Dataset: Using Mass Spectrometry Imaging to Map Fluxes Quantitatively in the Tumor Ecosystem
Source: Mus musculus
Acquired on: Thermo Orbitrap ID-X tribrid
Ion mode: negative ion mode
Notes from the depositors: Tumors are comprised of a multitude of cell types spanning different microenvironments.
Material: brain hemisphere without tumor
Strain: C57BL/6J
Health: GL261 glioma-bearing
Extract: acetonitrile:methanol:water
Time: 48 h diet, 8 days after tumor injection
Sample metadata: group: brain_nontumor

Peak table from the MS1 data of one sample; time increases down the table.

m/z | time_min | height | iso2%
154.062 | 7.40 | 5.5e3 | -
260.027 | 7.40 | 4.7e3 | -
134.047 | 7.40 | 4.6e3 | -
156.936 | 7.40 | 4.5e3 | -
261.029 | 7.40 | 4.1e3 | -
179.051 | 7.40 | 4.0e3 | -
320.076 | 7.40 | 3.6e3 | -
133.033 | 7.40 | 3.2e3 | -
395.065 | 7.40 | 3.1e3 | -
141.019 | 7.40 | 3.1e3 | -
184.073 | 7.40 | 2.9e3 | -
396.993 | 7.40 | 2.8e3 | -
175.947 | 7.40 | 2.4e3 | -
183.070 | 7.40 | 2.3e3 | -
366.109 | 7.40 | 2.2e3 | -
99.926 | 7.40 | 2.2e3 | -
327.085 | 7.40 | 2.0e3 | -
264.040 | 7.40 | 2.0e3 | -
133.021 | 7.40 | 2.0e3 | -
134.037 | 7.40 | 1.8e3 | -
90.019 | 7.40 | 1.7e3 | -
194.906 | 7.43 | 1.6e4 | -
216.929 | 7.43 | 8.3e3 | -
95.980 | 7.43 | 8.1e3 | -
91.031 | 7.43 | 6.4e3 | -
560.143 | 7.43 | 6.3e3 | -
122.907 | 7.43 | 5.5e3 | -
278.982 | 7.43 | 5.4e3 | -
201.038 | 7.43 | 5.1e3 | -
135.028 | 7.43 | 3.9e3 | -
259.971 | 7.43 | 3.9e3 | -
274.873 | 7.43 | 3.1e3 | -
235.913 | 7.43 | 2.4e3 | -
441.142 | 7.43 | 2.3e3 | -
96.009 | 7.43 | 2.2e3 | -
234.914 | 7.46 | 1.9e4 | -
299.015 | 7.46 | 7.9e3 | -
149.009 | 7.46 | 7.7e3 | -
453.081 | 7.46 | 4.0e3 | -
361.008 | 7.46 | 3.5e3 | -
